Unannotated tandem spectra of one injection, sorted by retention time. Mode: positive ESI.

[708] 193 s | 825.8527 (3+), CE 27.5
over 25% | 309.2794
5 to 25% | 310.2822, 177.1127, 327.2028, 239.1492, 307.2627, 371.2298, 175.0963, 283.1757
up to 5% | 195.1225, 287.1512, 375.2076, 1177.7400, 534.6930

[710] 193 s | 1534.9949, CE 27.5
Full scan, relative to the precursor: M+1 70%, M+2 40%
over 25% | 518.3237, 459.2490, 485.2693, 544.3352
5 to 25% | 1222.9917, 180.6054, 273.7421, 277.6411, 353.7902, 219.4480

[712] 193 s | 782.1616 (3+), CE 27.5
over 25% | 309.2799
5 to 25% | 310.2831, 177.1125, 307.2635, 239.1491, 968.0755, 1031.6077, 283.1780, 1682.8879, 327.2045, 645.4089, 596.8503, 243.1222, 377.9857

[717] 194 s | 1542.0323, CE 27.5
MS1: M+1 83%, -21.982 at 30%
over 25% | 459.2480, 518.3232, 492.3065, 551.3827, 1483.9393
5 to 25% | 594.4781, 1115.3561, 195.9018, 408.0890, 639.7397, 218.5777, 712.4781, 132.2809, 411.4274

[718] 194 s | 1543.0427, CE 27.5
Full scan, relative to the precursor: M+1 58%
over 25% | 459.2515, 518.3231, 492.3121, 551.3839, 1331.4065, 1115.1997, 163.5545, 533.7064, 340.3347, 996.0002, 930.9864, 276.0064
5 to 25% | 184.8113, 414.3963

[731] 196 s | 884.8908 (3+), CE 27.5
over 25% | 309.2798
5 to 25% | 310.2836, 1617.4481, 1813.6923, 596.9824, 661.1132, 990.6293, 626.7661, 417.9405

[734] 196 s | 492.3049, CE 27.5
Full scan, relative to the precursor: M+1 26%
over 25% | 492.3087, 146.9820
5 to 25% | 346.3332, 91.9487, 91.9551
up to 5% | 80.8870, 73.9617

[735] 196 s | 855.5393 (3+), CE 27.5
over 25% | 309.2795
5 to 25% | 177.1123, 310.2838, 2223.1895, 1296.5626, 2241.5742, 977.7122, 593.4737, 520.9725
up to 5% | 438.3087, 341.2369, 283.1759, 203.5418, 283.2712

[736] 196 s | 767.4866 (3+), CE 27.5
over 25% | 309.2794
5 to 25% | 177.1136, 310.2853, 1449.6106, 1284.7111, 831.7123, 273.7280, 212.4173, 227.4922, 210.6380

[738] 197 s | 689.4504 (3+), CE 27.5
over 25% | 309.2794
5 to 25% | 310.2825, 177.1125, 283.2630, 1052.9440, 666.4711
up to 5% | 239.1487, 155.0702, 232.6814, 237.7577, 229.0064, 151.5889, 157.2626, 160.0762

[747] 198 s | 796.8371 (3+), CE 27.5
over 25% | 309.2797
5 to 25% | 177.1123, 310.2828, 1389.7595, 826.7928, 283.1751, 435.3133, 683.2304, 279.1449, 327.2000, 331.8912, 233.4697

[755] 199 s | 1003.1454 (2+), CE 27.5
over 25% | 309.2789
5 to 25% | 310.2836, 485.2597, 625.2799, 177.1125, 522.9540, 500.9517, 254.6755, 164.4958, 175.4911, 146.4520

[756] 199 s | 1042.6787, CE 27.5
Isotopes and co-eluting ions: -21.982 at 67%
over 25% | 104.1074, 184.0740, 91.9539
5 to 25% | 430.1021, 364.4383, 105.1107, 115.9024

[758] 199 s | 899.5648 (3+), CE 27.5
over 25% | 309.2791
5 to 25% | 1965.2487, 1540.6671, 1330.9203, 2301.5208, 970.9841, 626.2766, 705.3921, 517.1943, 294.1853, 188.7526, 224.9263

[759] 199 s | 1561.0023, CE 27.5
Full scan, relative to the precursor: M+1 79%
over 25% | 1325.5106, 485.2624, 544.3367, 264.4508, 801.9427, 490.1860, 492.3054, 493.2454, 133.9437, 186.5531, 258.3578, 183.3750

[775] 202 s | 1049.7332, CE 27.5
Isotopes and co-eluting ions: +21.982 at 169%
over 25% | 104.1073, 184.0737, 522.3559, 91.9532
5 to 25% | 823.2271, 528.3881, 131.1230, 604.5852, 788.8058, 351.1028

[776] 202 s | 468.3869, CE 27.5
over 25% | 91.9533, 89.0599, 133.0863, 305.3339, 295.8786, 73.0545

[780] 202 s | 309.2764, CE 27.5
over 25% | 309.2802, 91.9524
5 to 25% | 258.3907, 85.1470, 68.6999, 50.6180

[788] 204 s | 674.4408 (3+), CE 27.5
over 25% | 309.2796
5 to 25% | 177.1124, 310.2838, 184.0744, 283.2640, 283.1754
up to 5% | 175.0964, 265.2538, 155.0704, 1555.5652, 195.1237, 219.1230, 415.2546, 217.3256

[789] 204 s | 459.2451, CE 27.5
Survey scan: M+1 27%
over 25% | 459.2497, 91.9537, 146.9822, 313.2752
5 to 25% | 91.9475, 262.1438, 117.8997, 121.1516, 58.0023

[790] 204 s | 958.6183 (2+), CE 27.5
over 25% | 309.2795, 133.0863
5 to 25% | 310.2825, 177.1123
up to 5% | 1075.4965, 911.4800, 1065.6383, 756.2852, 756.4110, 529.4962, 458.5297, 458.5999, 506.7365, 546.8762

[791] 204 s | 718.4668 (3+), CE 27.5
over 25% | 309.2795
5 to 25% | 310.2823, 177.1126
up to 5% | 309.3152, 221.1377, 175.0965, 265.2546, 283.1772, 283.2621, 1932.5864, 854.3073, 1180.7928, 893.8052, 757.0400

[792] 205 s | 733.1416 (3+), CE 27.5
over 25% | 309.2794
5 to 25% | 310.2816, 177.1121, 1913.0961
up to 5% | 371.2269, 283.1759, 459.2836, 239.1512, 175.0976, 327.2030, 719.3119, 479.0964, 446.2512, 155.0699

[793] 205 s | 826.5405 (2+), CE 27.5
over 25% | 133.0863, 309.2796, 177.1127
5 to 25% | 310.2830, 283.2638, 155.0704, 131.0702, 239.1494, 327.2034, 283.1768, 134.0893, 137.0597
up to 5% | 507.2865, 463.2551

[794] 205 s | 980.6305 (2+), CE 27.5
over 25% | 309.2796
5 to 25% | 177.1130, 1788.1111, 928.8459, 450.7086, 465.7512, 255.1420, 503.0956, 277.9753, 252.1544, 286.0033
up to 5% | 143.6490, 140.5372, 137.0611

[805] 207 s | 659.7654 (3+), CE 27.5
over 25% | 309.2795
5 to 25% | 177.1126, 310.2821, 283.2646
up to 5% | 415.2555, 327.2018, 239.1499, 283.1755, 1492.0640, 416.8174, 457.4457, 221.1382, 375.2065, 137.0601

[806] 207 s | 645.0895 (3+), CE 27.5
over 25% | 309.2795, 133.0864
5 to 25% | 310.2840, 177.1125, 1477.9968, 1653.9286
up to 5% | 300.2412, 155.0699, 169.5105, 356.3530, 133.2891

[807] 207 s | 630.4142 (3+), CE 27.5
over 25% | 309.2792, 133.0858
5 to 25% | 177.1122, 1104.1335, 283.2648, 1103.7649, 1322.6996, 380.1432, 333.5723, 239.1499, 270.3447, 260.1911, 202.5474, 164.6846

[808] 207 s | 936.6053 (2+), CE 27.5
over 25% | 309.2797, 133.0863
5 to 25% | 310.2838, 177.1125
up to 5% | 1531.2645, 137.0599, 155.0703, 910.3741, 283.1735, 131.0702, 363.6597, 419.2297, 175.0971, 195.1230

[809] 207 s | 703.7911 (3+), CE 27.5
over 25% | 309.2797
5 to 25% | 310.2839, 177.1129
up to 5% | 283.1750, 195.1234, 155.0703, 419.2259, 175.0968, 507.2806, 283.2641, 221.1384, 337.0621, 249.0111, 231.7200

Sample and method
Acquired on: Thermo Q Exactive Orbitrap
Run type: pooled QC
Run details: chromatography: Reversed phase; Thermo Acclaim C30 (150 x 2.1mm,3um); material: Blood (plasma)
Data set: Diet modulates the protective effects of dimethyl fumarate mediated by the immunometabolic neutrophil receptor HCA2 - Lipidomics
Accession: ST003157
